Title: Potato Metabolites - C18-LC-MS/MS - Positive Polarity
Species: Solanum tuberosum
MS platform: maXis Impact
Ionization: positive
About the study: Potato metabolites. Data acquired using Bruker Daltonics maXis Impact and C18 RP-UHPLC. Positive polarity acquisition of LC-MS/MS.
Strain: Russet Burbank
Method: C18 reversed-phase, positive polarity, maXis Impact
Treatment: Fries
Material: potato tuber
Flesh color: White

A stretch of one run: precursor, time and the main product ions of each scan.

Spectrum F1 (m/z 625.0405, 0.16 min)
strong (>30%): 623.0306 622.0282
medium (5-30%): 540.0052 477.9892 393.9702
weak (<5%): 558.0148 541.0065 475.9933 455.9872 415.9716

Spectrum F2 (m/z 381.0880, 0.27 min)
strong (>30%): 381.0871 208.9748 203.0574
medium (5-30%): 248.8976 219.0244 206.8971 204.0607 161.0314 155.0226 143.0195

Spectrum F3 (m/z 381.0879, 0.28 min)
strong (>30%): 381.0858 203.0577
medium (5-30%): 379.1762 361.1731 253.1276 217.0273 155.0229 142.0517 95.0588 84.0826

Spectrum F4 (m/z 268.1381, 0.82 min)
strong (>30%): 253.1177 234.0871 207.1104 191.0807 190.0945 187.1171 176.0973 147.0894 135.0920 114.1035

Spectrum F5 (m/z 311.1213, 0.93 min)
strong (>30%): 309.1443 219.1121 175.0865 163.0869 162.0794 149.0730
medium (5-30%): 178.0920 164.0682 145.0748 110.0599

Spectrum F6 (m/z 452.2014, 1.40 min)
strong (>30%): 287.1233 269.1116 226.1074
medium (5-30%): 288.1277 233.0929 216.0655 208.0977 204.0636 166.0864 108.0445

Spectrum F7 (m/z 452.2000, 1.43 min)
strong (>30%): 287.1222 269.1137 226.1069 208.0961
medium (5-30%): 223.1429 216.0672 188.0685 160.0756 152.0543 120.0794

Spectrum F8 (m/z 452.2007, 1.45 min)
strong (>30%): 287.1216 269.1167 226.1075 120.0821
medium (5-30%): 251.1020 216.0650 206.1165 160.0726 121.0621 94.0635

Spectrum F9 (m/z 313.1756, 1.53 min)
strong (>30%): 313.1723
medium (5-30%): 227.1384 209.1278 191.1181 180.1227 179.1171 165.1023 163.1228 159.0974 103.9655

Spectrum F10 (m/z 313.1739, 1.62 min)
strong (>30%): 313.1750 227.1367
medium (5-30%): 311.1595 225.1242 223.1467 209.1254 179.1190 163.0887 161.1126 149.1063

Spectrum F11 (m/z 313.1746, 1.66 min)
strong (>30%): 313.1749
medium (5-30%): 311.1615 251.1382 227.1388 223.1452 221.1250 209.1279 179.1181 162.0565 149.1095

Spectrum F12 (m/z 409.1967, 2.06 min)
strong (>30%): 409.1970 319.1649 105.0725
medium (5-30%): 407.1978 329.1840 320.1693 275.1483 204.0246 121.0380 112.0752

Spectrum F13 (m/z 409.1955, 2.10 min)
strong (>30%): 409.1953 319.1644 105.0703
medium (5-30%): 247.1763 227.0997 221.0560 215.0868 201.9414 180.0603 136.1149

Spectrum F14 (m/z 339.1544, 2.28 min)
strong (>30%): 339.1560 265.1193 262.1172 244.1073 235.1092 219.1143 205.0967 175.0865 136.0629
medium (5-30%): 145.0729

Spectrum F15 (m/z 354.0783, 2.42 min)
strong (>30%): 177.0324 131.0418 130.0496 122.0086
medium (5-30%): 249.1153 225.0402 146.0854 145.0766 121.9805 112.0753

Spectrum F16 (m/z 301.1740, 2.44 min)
strong (>30%): 301.1753 223.1431 193.0936 177.1011 137.1081 123.0908 108.0433
medium (5-30%): 283.1606 253.1525 208.1140

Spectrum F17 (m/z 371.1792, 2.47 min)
strong (>30%): 371.1809
medium (5-30%): 369.1641 354.1552 293.1374 293.1155 258.1302 227.1388 225.1038 207.1188 144.0648

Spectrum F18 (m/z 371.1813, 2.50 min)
strong (>30%): 371.1794
medium (5-30%): 369.1990 354.1517 258.1284 227.1387 210.1081 194.1101 180.1137 166.0778 135.0892

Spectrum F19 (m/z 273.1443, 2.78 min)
strong (>30%): 273.1418 255.1300 219.1137 213.1240 191.1170 177.1009 162.0918 147.0909 123.0913 121.0755

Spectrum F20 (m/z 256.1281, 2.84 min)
strong (>30%): 196.0952 168.1027
medium (5-30%): 237.1230 197.1005 167.0712 162.0910 144.0789 138.0537 111.0672 108.0429

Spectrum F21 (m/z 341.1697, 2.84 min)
strong (>30%): 341.1677 323.1630
medium (5-30%): 255.1294 211.1098 207.1150 174.1093 174.0869 163.0833 162.0858 156.0765

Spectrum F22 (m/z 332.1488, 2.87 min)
strong (>30%): 332.1507 272.1235 271.1194 270.1121 246.1127 186.0920 185.0831 184.0770
medium (5-30%): 156.0773 146.0612

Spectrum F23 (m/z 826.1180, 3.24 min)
strong (>30%): 622.0279 188.0704
medium (5-30%): 623.0324 205.0970
weak (<5%): 540.0098 206.1008 189.0742

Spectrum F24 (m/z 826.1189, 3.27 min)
strong (>30%): 622.0286 188.0706
medium (5-30%): 623.0295 205.0971
weak (<5%): 624.0347 540.0044 206.0990 189.0751 146.0603

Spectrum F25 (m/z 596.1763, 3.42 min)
strong (>30%): 512.1350 291.0634 256.0809 245.0577 238.0717 208.0615 192.0628 179.0476 162.0230 127.0399

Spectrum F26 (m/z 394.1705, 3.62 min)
strong (>30%): 394.1682 392.1828 376.1580 375.1715 334.1710 251.1341 248.1378 230.1280 142.0474 122.0992

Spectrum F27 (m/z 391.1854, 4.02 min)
strong (>30%): 391.1848 389.2133 389.1771 331.1648 328.1524 302.1839 284.0907 268.1330 204.1101 202.0888

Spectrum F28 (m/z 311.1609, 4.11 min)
strong (>30%): 267.1755 225.1227 215.0770 207.1122 175.0914 161.1089 146.0618 144.0797 123.0445 120.0812

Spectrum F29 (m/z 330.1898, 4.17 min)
strong (>30%): 251.1772 234.1114 163.0379
medium (5-30%): 328.1615 225.1022 197.1289 151.1223 137.1054 135.0468 134.0577

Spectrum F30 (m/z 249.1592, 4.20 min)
strong (>30%): 249.1585
medium (5-30%): 247.1428 231.1477 231.1116 187.1214 175.1251 175.0934 163.0399 120.0427 107.0475
